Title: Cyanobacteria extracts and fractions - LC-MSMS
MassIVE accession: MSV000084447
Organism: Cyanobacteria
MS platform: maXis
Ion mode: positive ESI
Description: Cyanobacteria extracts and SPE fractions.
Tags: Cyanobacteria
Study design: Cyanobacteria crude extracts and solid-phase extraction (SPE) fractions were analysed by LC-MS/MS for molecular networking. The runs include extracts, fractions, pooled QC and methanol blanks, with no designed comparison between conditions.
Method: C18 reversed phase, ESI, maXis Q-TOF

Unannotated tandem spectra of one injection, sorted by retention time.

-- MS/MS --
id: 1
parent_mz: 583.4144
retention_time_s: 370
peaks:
109.070;9999
119.055;971
121.072;2119
123.051;1332
127.084;1116
135.054;947
135.088;1388
137.071;923
143.059;2086
145.075;1396
147.094;1300
149.073;1388
157.078;2632
161.111;1052
171.096;1108
175.126;1300
191.121;4350
192.132;915
195.099;1228
197.112;1196
201.109;1011
205.139;3708
217.140;963
221.136;2416
269.176;1365
271.190;939
283.191;1308
296.205;1019
321.214;1172
339.212;1798
439.296;1075
491.348;7802
492.355;3249
558.013;1565
581.394;1573
583.414;7631

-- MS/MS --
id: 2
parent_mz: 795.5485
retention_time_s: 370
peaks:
95.052;842
112.973;481
144.044;757
190.979;905
239.222;2561
310.223;594
313.262;7348
314.267;1089
335.183;467
358.658;467
363.243;1286
370.249;1294
379.232;990
439.294;4462
440.303;1286
506.035;559
539.287;1244
551.505;905
587.368;714
613.472;474
714.872;481
795.547;9999

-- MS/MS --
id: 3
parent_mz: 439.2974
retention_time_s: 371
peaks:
339.210;529
357.222;244
379.274;5097
380.276;1279
439.297;9999

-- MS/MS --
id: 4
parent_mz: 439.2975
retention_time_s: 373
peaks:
337.195;498
339.210;422
379.274;5746
380.278;1246
381.278;248
439.297;9999

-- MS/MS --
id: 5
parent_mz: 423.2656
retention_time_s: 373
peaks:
83.052;251
95.054;411
97.068;281
109.074;256
123.088;306
133.074;261
135.090;305
137.068;276
149.106;307
151.087;341
163.126;301
175.126;256
179.122;261
245.209;554
263.224;483
281.234;436
303.217;4365
304.220;870
321.227;308
337.194;443
341.258;852
363.241;6152
364.245;1091
423.265;9999

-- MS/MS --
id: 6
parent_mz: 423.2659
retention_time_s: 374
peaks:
83.051;320
97.070;549
107.056;301
111.049;345
121.073;431
123.089;576
133.075;972
135.090;422
147.091;258
148.098;269
151.087;436
161.107;283
165.105;258
175.127;463
179.160;374
245.211;479
263.222;745
281.232;406
303.217;4082
304.219;455
319.180;533
321.232;304
337.199;743
341.253;361
363.241;6332
364.243;869
365.253;352
423.266;9999

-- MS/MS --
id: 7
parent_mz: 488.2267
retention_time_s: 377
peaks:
334.263;936
370.242;9999
371.245;2406
372.240;2688
373.243;474
452.249;1527
454.246;437

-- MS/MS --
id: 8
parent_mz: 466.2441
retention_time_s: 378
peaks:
102.060;679
162.088;1535
334.263;1227
370.242;9999
371.247;2705
372.240;3503
373.242;401
398.239;3925
399.243;1401
400.236;992
406.220;1529
407.223;466
408.216;980
434.217;586
436.213;408

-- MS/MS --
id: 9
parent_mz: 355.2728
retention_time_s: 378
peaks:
86.035;260
95.052;521
98.946;281
138.979;285
317.167;3100
318.171;232
333.168;352
335.179;2807
336.185;890
355.272;9999

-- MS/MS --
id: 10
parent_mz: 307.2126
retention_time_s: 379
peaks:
71.049;663
79.018;456
81.034;1190
93.037;1348
95.053;827
97.936;627
99.049;584
105.039;1147
107.054;1803
129.045;478
133.075;542
135.090;763
151.089;969
161.109;556
305.147;592
307.214;9999

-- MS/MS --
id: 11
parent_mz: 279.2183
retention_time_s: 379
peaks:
67.017;2173
69.033;510
79.020;1308
81.035;8276
83.051;467
91.021;566
93.037;964
95.053;9999
105.040;768
107.056;1821
109.071;4428
119.057;835
121.072;1282
122.078;407
123.086;1712
131.057;662
135.090;1106
137.106;1282
145.076;656
147.092;679
149.108;1299
159.092;477
161.108;768
163.119;411
165.105;457
187.126;417
209.135;414
237.168;431
279.218;1040

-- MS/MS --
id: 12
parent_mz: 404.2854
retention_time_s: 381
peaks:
120.073;1121
336.280;9999
337.284;2744
350.297;2954
351.299;490
368.306;721
372.260;745
386.277;412

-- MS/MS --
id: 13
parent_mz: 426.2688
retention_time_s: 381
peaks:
319.189;408
334.262;486
337.196;1584
390.289;9999
391.297;2920

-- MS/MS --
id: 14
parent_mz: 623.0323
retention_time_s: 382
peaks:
269.923;425
287.934;400
289.931;617
331.943;884
351.951;685
393.964;1946
413.970;1114
415.966;1169
455.981;1493
457.979;404
475.990;1661
477.985;3316
540.005;8276
541.007;902
558.016;2513
623.032;9999

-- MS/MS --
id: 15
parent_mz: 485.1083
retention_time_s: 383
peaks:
207.011;80
223.043;62
225.026;109
225.039;107
227.018;78
228.027;54
251.027;58
252.018;61
281.040;56
283.030;62
301.048;107
370.242;299
371.249;57
406.329;58
485.108;9999

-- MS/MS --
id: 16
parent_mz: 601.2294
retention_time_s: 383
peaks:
525.213;4741
526.213;2309
527.213;1110
557.237;9999
558.241;5424
559.240;2258
560.242;560
601.230;496

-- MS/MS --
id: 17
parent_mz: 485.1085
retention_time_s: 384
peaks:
209.012;69
223.045;193
224.046;65
225.030;189
226.036;53
227.024;209
251.027;422
252.024;202
260.032;79
261.026;99
262.025;52
281.037;79
283.035;72
299.049;129
300.048;125
301.047;259
302.047;71
370.241;108
485.108;9999

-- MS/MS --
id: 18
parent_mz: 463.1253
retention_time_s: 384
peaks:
149.020;759
167.032;665
207.013;2231
208.014;455
223.046;6362
224.046;1365
225.025;8510
226.026;1764
227.021;907
266.985;798
281.037;4243
282.038;1177
283.023;810
284.996;1440
285.997;414
297.070;544
299.049;9999
300.050;2795
301.048;1492
355.060;1164
356.061;412

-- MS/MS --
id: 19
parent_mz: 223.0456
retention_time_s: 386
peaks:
73.011;477
151.000;464
169.012;723
189.000;419
190.980;7372
191.981;929
192.980;514
196.956;460
207.013;6777
208.015;1095
208.993;9999
209.993;1219
210.989;804

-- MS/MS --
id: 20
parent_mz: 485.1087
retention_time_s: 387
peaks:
223.043;62
224.047;80
225.026;159
226.030;76
227.023;192
251.027;183
252.022;97
261.023;102
283.036;79
299.049;75
300.048;63
301.048;206
302.053;60
482.308;82
482.812;146
485.109;9999

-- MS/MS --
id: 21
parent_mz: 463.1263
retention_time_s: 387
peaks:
149.020;722
167.032;747
207.013;1992
208.014;418
223.046;6025
224.046;1437
225.025;9018
226.026;1971
227.020;925
266.985;713
281.037;3593
282.039;1147
283.021;879
284.997;1363
297.070;509
299.049;9999
300.050;3049
301.047;1360
355.061;1136

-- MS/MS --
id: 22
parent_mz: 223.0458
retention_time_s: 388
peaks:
102.919;470
136.985;558
154.991;508
189.008;464
190.979;8852
191.983;1385
192.979;433
207.012;9999
208.017;589
208.993;8427
209.993;2069
210.990;1855

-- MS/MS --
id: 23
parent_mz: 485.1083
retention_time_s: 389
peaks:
216.253;95
224.052;72
225.041;98
226.029;73
227.019;99
252.022;64
299.052;94
301.044;141
406.319;57
482.305;76
485.108;9999

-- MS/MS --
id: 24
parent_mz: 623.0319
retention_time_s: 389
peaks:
289.929;463
331.942;926
351.951;596
353.945;370
393.963;1876
395.958;433
413.969;1011
415.967;1118
455.982;1420
457.980;481
475.990;1550
477.986;2906
540.004;7623
541.007;863
558.015;2381
623.032;9999

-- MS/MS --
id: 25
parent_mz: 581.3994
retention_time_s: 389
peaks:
93.037;2622
105.039;2622
107.054;4284
119.056;5576
121.074;3120
131.058;3098
133.074;4135
143.059;3921
145.075;9999
146.081;2649
147.090;3440
156.068;2065
157.078;9706
159.092;3183
161.108;2636
169.078;3381
171.094;4611
172.100;1782
173.111;4162
181.078;2328
183.095;3318
185.110;3825
187.127;2311
194.086;1825
195.096;3798
196.105;1680
197.113;6113
198.116;1589
199.127;2070
209.113;3659
211.128;3862
221.114;2328
223.129;2337
227.161;1695
249.146;2333
299.188;1567

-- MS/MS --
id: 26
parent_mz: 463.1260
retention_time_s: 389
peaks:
149.020;895
167.033;601
207.013;2071
223.046;6493
224.047;1465
225.025;9818
226.025;2007
227.021;1013
266.984;623
281.038;3659
282.038;1129
283.019;808
284.997;1611
299.049;9999
300.050;2915
301.046;1717
355.061;1032
356.062;417

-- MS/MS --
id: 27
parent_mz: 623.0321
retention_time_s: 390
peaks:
331.942;913
351.949;550
393.963;1560
413.970;904
415.965;955
455.982;1341
457.978;445
475.989;1520
477.985;2846
540.004;7478
541.005;772
558.015;2594
623.031;9999

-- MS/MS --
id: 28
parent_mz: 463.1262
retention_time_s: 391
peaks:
149.020;865
167.033;835
207.014;2274
208.013;408
223.046;6269
224.046;1432
225.025;9076
226.026;1589
227.022;1005
266.984;776
281.037;3879
282.037;1228
283.021;1052
284.997;1631
299.049;9999
300.050;3220
301.047;2037
355.061;1089
356.061;619

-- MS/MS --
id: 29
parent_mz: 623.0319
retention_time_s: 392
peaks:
289.929;603
290.914;418
291.925;377
331.943;1131
333.939;432
351.949;699
353.948;412
393.964;1896
413.969;1369
415.966;1131
455.982;1560
457.978;484
475.991;1869
477.986;3422
478.981;414
540.004;8735
541.004;1004
558.015;2761
559.019;403
623.032;9999

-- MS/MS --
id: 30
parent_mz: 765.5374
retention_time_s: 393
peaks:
127.080;115
155.082;145
187.036;185
299.181;149
334.263;171
378.912;126
416.270;211
452.237;109
603.377;476
763.308;145
763.515;117
765.538;9999

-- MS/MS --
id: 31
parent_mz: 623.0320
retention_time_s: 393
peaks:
269.922;420
287.934;404
289.931;611
331.943;1033
351.949;807
353.947;551
393.962;2161
413.970;1424
415.967;1372
455.982;1858
457.978;682
475.989;1977
477.985;3719
478.986;499
540.003;9549
541.006;1134
558.014;3230
623.031;9999

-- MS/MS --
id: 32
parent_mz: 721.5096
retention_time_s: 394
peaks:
133.058;78
281.178;63
293.168;68
314.074;66
334.259;70
384.263;117
560.348;65
718.502;59
721.510;9999

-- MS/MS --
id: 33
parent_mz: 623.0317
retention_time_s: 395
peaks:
269.924;404
289.930;628
331.944;1051
351.950;810
393.963;1957
395.959;410
413.970;1482
415.967;1221
455.982;1713
457.979;692
475.989;1929
477.985;3411
478.984;466
540.003;8799
541.006;834
558.015;2779
623.032;9999

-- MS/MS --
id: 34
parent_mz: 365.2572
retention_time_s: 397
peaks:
82.977;215
109.038;103
133.076;115
135.093;101
148.989;190
157.077;106
248.225;120
265.131;114
294.093;115
301.158;104
305.235;680
306.239;271
321.199;326
323.202;178
323.230;137
339.211;1222
340.213;463
343.203;313
357.221;515
358.228;302
365.257;9999

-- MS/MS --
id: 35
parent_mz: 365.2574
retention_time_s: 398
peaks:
82.975;124
149.109;69
265.134;64
301.156;86
305.233;1163
306.235;206
321.199;594
322.202;503
339.211;1590
340.214;810
341.215;92
343.204;156
357.221;711
358.224;500
359.224;73
361.216;67
365.257;9999

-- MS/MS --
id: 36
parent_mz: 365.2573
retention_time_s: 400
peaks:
82.975;90
149.111;107
305.232;1032
306.234;273
321.200;560
322.204;391
323.203;89
339.211;1916
340.215;1276
341.210;88
343.203;115
357.220;498
358.227;576
359.218;122
362.214;105
365.257;9999

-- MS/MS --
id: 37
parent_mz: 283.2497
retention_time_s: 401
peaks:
67.017;1042
69.034;4170
79.019;4685
81.036;6284
83.014;1186
83.051;7206
91.020;1092
93.037;9999
94.040;880
95.053;9101
96.058;665
97.033;5043
97.069;4419
107.055;8324
108.058;1307
109.071;4650
111.050;3977
111.087;1855
121.073;8671
122.076;914
123.089;1387
125.068;2707
135.089;6562
136.095;1315
139.086;3276
149.107;4348
151.127;676
153.103;1650
163.125;3747
167.119;804
177.142;2252
181.138;1088
191.158;1186
247.225;1636
259.107;725
265.239;733

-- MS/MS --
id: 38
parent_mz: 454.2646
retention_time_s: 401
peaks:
336.280;9999
337.283;2334
418.286;1228

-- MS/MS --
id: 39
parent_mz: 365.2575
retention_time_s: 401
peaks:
97.033;300
301.154;523
305.235;1975
321.200;1186
322.210;390
336.278;411
339.210;2009
340.215;1833
357.226;857
358.229;300
359.230;411
365.257;9999

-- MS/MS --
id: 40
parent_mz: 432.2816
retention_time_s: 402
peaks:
162.089;752
336.279;9999
337.283;2209
364.276;3933
365.279;948
372.258;1094
400.254;406
